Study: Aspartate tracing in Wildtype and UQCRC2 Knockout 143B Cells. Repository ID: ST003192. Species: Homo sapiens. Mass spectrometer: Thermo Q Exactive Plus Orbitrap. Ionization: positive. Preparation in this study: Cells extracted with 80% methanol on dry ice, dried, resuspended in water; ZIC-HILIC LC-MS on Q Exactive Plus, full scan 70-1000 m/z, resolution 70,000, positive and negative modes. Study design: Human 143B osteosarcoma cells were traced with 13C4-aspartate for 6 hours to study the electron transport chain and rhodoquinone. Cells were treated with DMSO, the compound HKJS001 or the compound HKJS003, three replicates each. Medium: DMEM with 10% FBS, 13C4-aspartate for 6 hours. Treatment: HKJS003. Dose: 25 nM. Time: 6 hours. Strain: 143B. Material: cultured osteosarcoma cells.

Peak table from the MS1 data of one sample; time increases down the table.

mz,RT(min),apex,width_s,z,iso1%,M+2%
74.099,12.95,8.0e4,26,-,-,-
137.085,12.95,5.8e4,26,-,-,-
118.123,12.95,4.3e4,52,-,-,-
185.117,12.95,3.9e4,114,-,-,-
185.082,12.95,3.7e4,17,-,-,-
115.131,12.95,3.3e4,15,-,-,-
192.174,12.95,3.3e4,29,-,-,-
235.080,12.95,3.2e4,13,-,-,-
138.102,12.95,2.6e4,12,-,-,-
99.092,12.98,3.1e4,6,-,-,-
205.004,13.00,5.7e4,57,-,-,-
139.111,13.00,3.9e4,19,-,-,-
163.123,13.00,3.6e4,29,-,-,-
123.051,13.00,3.5e4,92,-,-,-
96.064,13.00,2.8e4,10,-,-,-
137.075,13.03,2.7e5,26,-,-,-
175.110,13.03,8.5e4,26,-,-,-
119.060,13.03,4.8e4,61,-,-,-
237.185,13.03,3.9e4,15,-,-,-
133.076,13.05,8.2e4,87,-,-,-
137.054,13.05,6.7e4,15,-,-,-
249.184,13.05,5.4e4,205,-,-,-
227.200,13.05,3.4e4,29,-,-,-
213.148,13.05,3.2e4,13,-,-,-
157.079,13.07,2.2e5,12,-,-,-
219.108,13.07,9.1e4,22,-,-,-
175.126,13.07,8.0e4,17,-,-,-
255.195,13.07,3.6e4,19,-,-,-
281.247,13.07,3.2e4,10,-,-,-
108.056,13.07,2.8e4,17,-,-,-
304.175,13.07,2.7e4,10,-,-,-
264.195,13.07,2.7e4,12,-,-,-
197.101,13.10,1.7e5,23,-,-,-
185.111,13.10,1.4e5,7,-,-,-
243.185,13.10,5.1e4,12,-,-,-
99.056,13.10,4.7e4,80,-,-,-
179.106,13.10,3.5e4,17,-,-,-
225.148,13.10,2.9e4,12,-,-,-
158.092,13.12,2.3e5,22,-,-,-
137.080,13.12,9.2e4,25,-,-,-
137.058,13.12,6.1e4,25,-,-,-
137.123,13.12,5.0e4,33,-,-,-
219.083,13.12,3.8e4,10,-,-,-
196.118,13.12,3.0e4,23,-,-,-
160.116,13.12,3.0e4,7,-,-,-
145.097,13.12,2.8e4,22,-,-,-
386.206,13.15,8.3e4,20,-,-,-
238.114,13.15,6.9e4,25,-,-,-
198.112,13.15,4.0e4,22,-,-,-
280.263,13.15,3.6e4,12,-,-,-
227.154,13.15,3.2e4,32,-,-,-
130.097,13.17,1.8e5,26,-,-,-
175.111,13.17,1.0e5,13,-,-,-
176.116,13.20,2.2e5,25,-,-,-
175.127,13.20,8.6e4,15,-,-,-
101.108,13.20,4.5e4,17,-,-,-
115.131,13.20,4.1e4,9,-,-,-
110.097,13.20,3.4e4,13,-,-,-
185.128,13.20,3.0e4,9,-,-,-
171.157,13.22,6.1e4,10,-,-,-
141.983,13.22,4.8e4,153,-,-,-
177.123,13.22,4.6e4,25,-,-,-
157.097,13.22,4.4e4,29,-,-,-
105.954,13.22,4.2e4,32,-,-,-
262.180,13.24,3.0e4,16,-,-,-
212.109,13.24,2.9e4,12,-,-,-
252.163,13.27,2.3e5,23,2,27,-
139.077,13.27,1.1e5,36,-,-,-
137.082,13.27,7.2e4,39,-,-,-
97.040,13.27,5.7e4,125,-,-,-
282.279,13.27,4.5e4,236,-,-,-
158.165,13.27,4.4e4,68,-,-,-
212.081,13.27,4.0e4,31,-,-,-
255.195,13.27,3.5e4,74,-,-,-
201.123,13.27,3.2e4,20,-,-,-
99.044,13.27,3.2e4,29,-,-,-
137.055,13.29,8.6e4,16,-,-,-
153.102,13.29,3.8e4,10,-,-,-
125.060,13.29,3.6e4,63,-,-,-
206.190,13.29,3.0e4,20,-,-,-
244.190,13.29,3.0e4,19,-,-,-
174.124,13.29,2.8e4,17,-,-,-
99.092,13.32,4.8e4,12,-,-,-
198.149,13.32,4.5e4,332,-,-,-
127.098,13.32,3.8e4,38,-,-,-
118.123,13.32,3.8e4,79,-,-,-
164.930,13.34,5.7e4,73,-,-,-
200.128,13.34,4.4e4,19,-,-,-
144.927,13.34,4.0e4,20,-,-,-
611.183,13.34,3.8e4,41,-,-,-
124.041,13.36,1.3e5,68,-,-,-
192.102,13.36,5.8e4,41,-,-,-
188.107,13.36,4.8e4,104,-,-,-
140.004,13.36,4.5e4,35,-,-,-
197.153,13.36,4.3e4,22,-,-,-
165.102,13.36,4.3e4,68,-,-,-
281.247,13.36,3.7e4,58,-,-,-
214.253,13.36,3.6e4,13,-,-,-
139.086,13.36,3.5e4,29,-,-,-
420.331,13.36,3.4e4,58,-,-,-
85.076,13.36,3.2e4,22,-,-,-
74.095,13.39,6.7e4,23,-,-,-
220.925,13.39,5.8e4,173,-,-,-
388.253,13.39,3.3e4,16,-,-,-
399.250,13.39,2.9e4,9,-,-,-
182.154,13.39,2.7e4,17,-,-,-
171.101,13.41,5.8e4,68,-,-,-
102.055,13.41,4.1e4,125,-,-,-
237.184,13.41,3.7e4,17,-,-,-
143.081,13.41,3.6e4,49,-,-,-
101.071,13.41,3.2e4,25,-,-,-
173.074,13.41,3.0e4,7,-,-,-
263.081,13.44,4.0e4,104,-,-,-
287.240,13.44,3.2e4,12,-,-,-
140.985,13.44,2.9e4,17,-,-,-
103.087,13.44,2.7e4,22,-,-,-
215.154,13.46,2.2e5,6,-,-,-
364.226,13.46,3.2e4,9,-,-,-
227.200,13.46,2.7e4,12,-,-,-
280.263,13.46,2.6e4,12,-,-,-
214.180,13.49,3.9e4,16,-,-,-
332.185,13.49,3.7e4,47,-,-,-
429.278,13.49,3.4e4,69,-,-,-
178.086,13.49,3.2e4,6,-,-,-
304.175,13.49,3.1e4,16,-,-,-
126.066,13.49,2.9e4,17,-,-,-
156.077,13.51,1.4e5,73,-,-,-
207.138,13.51,3.4e4,23,-,-,-
99.056,13.51,2.9e4,25,-,-,-
163.123,13.53,3.5e4,31,-,-,-
238.167,13.53,2.8e4,10,-,-,-
147.117,13.53,2.6e4,12,-,-,-
243.185,13.56,4.6e4,13,-,-,-
88.078,13.58,1.7e5,9,-,-,-
126.128,13.58,4.0e4,80,-,-,-
141.102,13.58,3.3e4,23,-,-,-
145.097,13.58,2.7e4,29,-,-,-
252.144,13.58,2.2e4,9,-,-,-
211.133,13.61,3.5e4,26,-,-,-
235.080,13.61,3.3e4,34,-,-,-
101.108,13.61,3.1e4,23,-,-,-
153.102,13.61,2.7e4,10,-,-,-
283.263,13.63,3.0e4,12,-,-,-
189.134,13.66,8.2e4,26,-,-,-
160.097,13.66,3.8e4,57,-,-,-
137.025,13.66,3.5e4,19,-,-,-
92.058,13.66,3.3e4,20,-,-,-
115.954,13.66,3.1e4,20,-,-,-
138.102,13.66,2.9e4,19,-,-,-
206.190,13.66,2.5e4,23,-,-,-
304.190,13.68,4.6e4,124,-,-,-
220.169,13.70,3.6e4,25,-,-,-
173.074,13.70,3.1e4,18,-,-,-
171.143,13.73,5.4e4,31,-,-,-
101.071,13.73,3.7e4,6,-,-,-
157.097,13.73,3.6e4,16,-,-,-
325.220,13.73,2.7e4,18,-,-,-
388.253,13.73,2.4e4,19,-,-,-
171.157,13.75,5.9e4,16,-,-,-
237.954,13.75,3.8e4,26,-,-,-
179.106,13.75,2.9e4,29,-,-,-
169.122,13.75,2.8e4,22,-,-,-
393.297,13.75,2.7e4,22,-,-,-
265.179,13.75,2.4e4,10,-,-,-
227.200,13.78,3.6e4,38,-,-,-
204.007,13.78,3.1e4,38,-,-,-
211.169,13.78,3.0e4,19,-,-,-
264.195,13.78,3.0e4,9,-,-,-
167.118,13.78,2.8e4,10,-,-,-
132.081,13.78,2.7e4,10,-,-,-
310.086,13.78,2.3e4,20,-,-,-
185.082,13.80,3.6e4,29,-,-,-
210.112,13.80,3.4e4,10,-,-,-
188.147,13.80,3.2e4,20,-,-,-
283.190,13.80,2.9e4,9,-,-,-
140.070,13.83,3.1e4,28,-,-,-
371.339,13.83,3.0e4,25,-,-,-
159.157,13.83,2.8e4,28,-,-,-
140.986,13.83,2.6e4,15,-,-,-
374.324,13.83,2.6e4,12,-,-,-
196.118,13.85,3.4e4,61,-,-,-
304.175,13.85,2.9e4,32,-,-,-
117.070,13.85,2.7e4,18,-,-,-
214.253,13.85,2.6e4,16,-,-,-
237.184,13.87,3.1e4,15,-,-,-
122.060,13.87,2.5e4,13,-,-,-
171.156,13.90,5.4e4,29,-,-,-
335.278,13.90,4.3e4,42,-,-,-
141.138,13.90,3.6e4,48,-,-,-
176.093,13.90,3.5e4,38,-,-,-
184.181,13.90,2.9e4,9,-,-,-
195.101,13.90,2.7e4,13,-,-,-
115.131,13.90,2.5e4,7,-,-,-
88.073,13.92,8.9e4,83,-,-,-
105.954,13.92,2.6e4,16,-,-,-
206.117,13.95,2.8e4,20,-,-,-
225.185,13.95,2.7e4,15,-,-,-
185.111,13.97,1.6e5,15,-,-,-
243.185,13.97,7.2e4,9,-,-,-
184.133,13.97,4.8e4,122,-,-,-
181.059,13.97,3.9e4,74,-,-,-
185.128,13.97,3.8e4,114,-,-,-
214.159,13.97,3.5e4,38,-,-,-
244.190,13.97,3.1e4,7,-,-,-
316.284,14.00,3.4e4,34,-,-,-
352.305,14.00,3.2e4,18,-,-,-
110.097,14.00,2.9e4,26,-,-,-
265.216,14.00,2.7e4,13,-,-,-
212.105,14.02,8.2e4,86,-,-,-
103.087,14.02,3.0e4,12,-,-,-
165.102,14.05,3.5e4,18,-,-,-
169.122,14.05,3.4e4,13,-,-,-
177.091,14.05,3.3e4,57,-,-,-
164.070,14.05,3.3e4,16,-,-,-
145.985,14.05,3.1e4,16,-,-,-
226.180,14.07,4.4e4,150,-,-,-
214.180,14.07,4.2e4,108,-,-,-
212.108,14.07,3.0e4,23,-,-,-
358.233,14.07,2.8e4,18,-,-,-
136.087,14.07,2.5e4,12,-,-,-
171.101,14.09,4.8e4,64,-,-,-
204.007,14.09,3.1e4,12,-,-,-
200.128,14.12,3.7e4,29,-,-,-
99.092,14.12,3.4e4,23,-,-,-
166.107,14.12,3.4e4,13,-,-,-
213.148,14.12,3.1e4,25,-,-,-
144.927,14.12,3.1e4,23,-,-,-
332.185,14.12,3.0e4,16,-,-,-
308.279,14.14,4.0e4,166,-,-,-
162.091,14.14,3.2e4,18,-,-,-
233.967,14.14,3.0e4,13,-,-,-
134.117,14.14,2.9e4,23,-,-,-
187.107,14.14,2.6e4,19,-,-,-
126.066,14.14,2.6e4,12,-,-,-
280.096,14.19,4.3e4,31,-,-,-
139.086,14.19,3.3e4,58,-,-,-
197.117,14.19,2.8e4,26,-,-,-
140.986,14.19,2.7e4,6,-,-,-
288.195,14.22,3.2e4,18,-,-,-
89.025,14.22,3.0e4,23,-,-,-
123.060,14.22,3.0e4,9,-,-,-
182.154,14.22,2.8e4,12,-,-,-
283.190,14.22,2.8e4,44,-,-,-
227.164,14.24,2.8e4,15,-,-,-
251.185,14.24,2.6e4,22,-,-,-
74.099,14.26,7.4e4,26,-,-,-
238.167,14.26,3.2e4,23,-,-,-
173.165,14.26,2.8e4,22,-,-,-
115.075,14.26,2.6e4,9,-,-,-
204.007,14.26,2.6e4,20,-,-,-
101.071,14.29,3.3e4,25,-,-,-
235.080,14.29,3.2e4,15,-,-,-
758.219,14.31,2.8e4,13,-,-,-
173.074,14.31,2.5e4,15,-,-,-
164.128,14.31,2.4e4,32,-,-,-
213.148,14.34,3.6e4,25,-,-,-
115.131,14.34,3.2e4,53,-,-,-
197.153,14.34,3.1e4,37,-,-,-
157.097,14.34,2.8e4,38,-,-,-
226.216,14.34,2.6e4,10,-,-,-
265.179,14.34,2.4e4,18,-,-,-
206.138,14.34,2.3e4,6,-,-,-
270.242,14.36,3.6e4,13,-,-,-
262.180,14.36,3.3e4,16,-,-,-
206.190,14.36,3.0e4,12,-,-,-
179.118,14.36,2.8e4,28,-,-,-
352.305,14.39,3.7e4,51,-,-,-
399.249,14.39,3.0e4,16,-,-,-
225.148,14.39,2.5e4,15,-,-,-
159.065,14.39,2.4e4,13,-,-,-
171.157,14.41,5.6e4,28,-,-,-
264.195,14.43,3.0e4,31,-,-,-
165.127,14.43,2.8e4,25,-,-,-
177.091,14.46,4.2e4,123,-,-,-
136.087,14.46,3.6e4,7,-,-,-
165.102,14.46,3.3e4,6,-,-,-
108.045,14.46,2.4e4,15,-,-,-
140.004,14.48,3.2e4,60,-,-,-
210.112,14.48,2.4e4,19,-,-,-
198.001,14.51,3.5e4,13,-,-,-
270.242,14.51,3.5e4,28,-,-,-
163.123,14.51,3.3e4,50,-,-,-
99.092,14.51,3.3e4,9,-,-,-
229.143,14.51,3.0e4,18,-,-,-
199.133,14.53,3.4e4,47,-,-,-
201.123,14.53,3.1e4,61,-,-,-
288.195,14.53,2.9e4,13,-,-,-
166.046,14.53,2.8e4,18,-,-,-
206.117,14.53,2.7e4,16,-,-,-
140.986,14.53,2.5e4,7,-,-,-
187.107,14.53,2.4e4,9,-,-,-
335.278,14.56,4.2e4,41,-,-,-
243.185,14.56,3.7e4,20,-,-,-
137.025,14.56,3.4e4,58,-,-,-
322.992,14.56,3.1e4,25,-,-,-
117.070,14.56,3.0e4,10,-,-,-
99.044,14.56,2.8e4,26,-,-,-
159.149,14.56,2.5e4,18,-,-,-
103.039,14.56,2.4e4,10,-,-,-
179.106,14.58,3.6e4,42,-,-,-
237.184,14.58,3.3e4,23,-,-,-
147.080,14.58,3.0e4,13,-,-,-
115.075,14.58,2.1e4,12,-,-,-
177.127,14.60,3.6e4,95,-,-,-
145.097,14.60,2.8e4,19,-,-,-
127.123,14.60,2.4e4,16,-,-,-
143.081,14.63,3.5e4,15,-,-,-
110.097,14.63,3.1e4,18,-,-,-
155.990,14.65,3.3e4,48,-,-,-
269.247,14.65,3.1e4,39,-,-,-
274.056,14.65,2.8e4,20,-,-,-
147.117,14.65,2.6e4,13,-,-,-
140.070,14.68,3.7e4,51,-,-,-
181.059,14.68,3.0e4,42,-,-,-
299.257,14.68,2.3e4,9,-,-,-
98.060,14.70,3.6e4,109,-,-,-
211.133,14.70,2.8e4,35,-,-,-
214.159,14.70,2.7e4,16,-,-,-
175.112,14.73,3.6e4,55,-,-,-
124.041,14.75,1.3e5,90,-,-,-
220.169,14.75,3.3e4,13,-,-,-
227.164,14.75,3.0e4,38,-,-,-
262.180,14.75,2.7e4,22,-,-,-
171.156,14.78,5.2e4,18,-,-,-
255.195,14.78,3.5e4,15,-,-,-
173.165,14.78,3.3e4,32,-,-,-
179.143,14.80,2.6e4,12,-,-,-
123.060,14.82,3.2e4,26,-,-,-
225.138,14.82,2.9e4,18,-,-,-
265.216,14.82,2.8e4,9,-,-,-
140.004,14.85,3.3e4,9,-,-,-
420.331,14.85,3.1e4,23,-,-,-
223.075,14.85,2.4e4,16,-,-,-
238.167,14.87,2.8e4,13,-,-,-
206.117,14.87,2.5e4,25,-,-,-
287.240,14.90,2.6e4,7,-,-,-
160.097,14.92,4.0e4,41,-,-,-
211.096,14.92,3.0e4,28,-,-,-
213.148,14.92,2.9e4,7,-,-,-
267.143,14.95,4.5e4,61,-,-,-
97.040,14.95,3.9e4,57,-,-,-
283.190,14.95,3.8e4,16,-,-,-
99.056,14.95,3.6e4,83,-,-,-
212.109,14.95,3.6e4,23,-,-,-
176.093,14.95,3.5e4,95,-,-,-
162.091,14.95,2.6e4,26,-,-,-
212.128,14.97,3.3e4,13,-,-,-
103.087,14.97,2.7e4,13,-,-,-
164.115,14.99,4.0e4,138,-,-,-
192.102,15.02,3.8e4,95,-,-,-
165.102,15.02,2.8e4,29,-,-,-
164.128,15.02,2.7e4,12,-,-,-
141.983,15.04,4.3e4,47,-,-,-
119.060,15.04,2.3e4,12,-,-,-
264.195,15.07,3.5e4,13,-,-,-
220.206,15.07,2.5e4,12,-,-,-
74.095,15.09,6.3e4,32,-,-,-
300.216,15.09,3.2e4,12,-,-,-
214.253,15.09,3.0e4,35,-,-,-
226.216,15.09,2.6e4,10,-,-,-
88.073,15.12,7.5e4,35,-,-,-
185.082,15.12,4.0e4,58,-,-,-
288.253,15.12,2.9e4,15,-,-,-
171.100,15.14,5.1e4,118,-,-,-
388.253,15.14,3.4e4,23,-,-,-
281.247,15.16,4.2e4,70,-,-,-
173.074,15.16,3.6e4,9,-,-,-
219.174,15.16,3.5e4,36,-,-,-
244.190,15.16,3.2e4,38,-,-,-
134.117,15.16,3.2e4,42,-,-,-
269.247,15.16,3.1e4,23,-,-,-
101.071,15.16,2.8e4,23,-,-,-
212.149,15.16,2.7e4,12,-,-,-
148.060,15.19,5.3e4,58,-,-,-
171.157,15.21,5.5e4,22,-,-,-
132.081,15.21,2.5e4,9,-,-,-
211.133,15.24,4.1e4,13,-,-,-
283.263,15.24,4.0e4,86,-,-,-
238.167,15.24,3.8e4,31,-,-,-
159.157,15.26,3.3e4,31,-,-,-
270.242,15.26,3.1e4,41,-,-,-
181.086,15.26,2.9e4,10,-,-,-
251.185,15.26,2.6e4,12,-,-,-
214.159,15.26,2.6e4,7,-,-,-
274.216,15.29,4.4e4,29,-,-,-
165.102,15.29,3.9e4,29,-,-,-
138.102,15.29,2.9e4,32,-,-,-
99.092,15.31,3.2e4,47,-,-,-
143.081,15.31,3.2e4,54,-,-,-
82.066,15.31,2.6e4,12,-,-,-
364.226,15.33,3.9e4,107,-,-,-
79.042,15.33,3.0e4,36,-,-,-
212.086,15.36,1.0e5,13,-,-,-
758.219,15.36,3.8e4,51,-,-,-
166.107,15.36,3.0e4,23,-,-,-
211.169,15.36,3.0e4,15,-,-,-
235.080,15.36,2.8e4,16,-,-,-
141.102,15.38,3.9e4,111,-,-,-
265.216,15.38,2.7e4,28,-,-,-
165.127,15.38,2.7e4,13,-,-,-
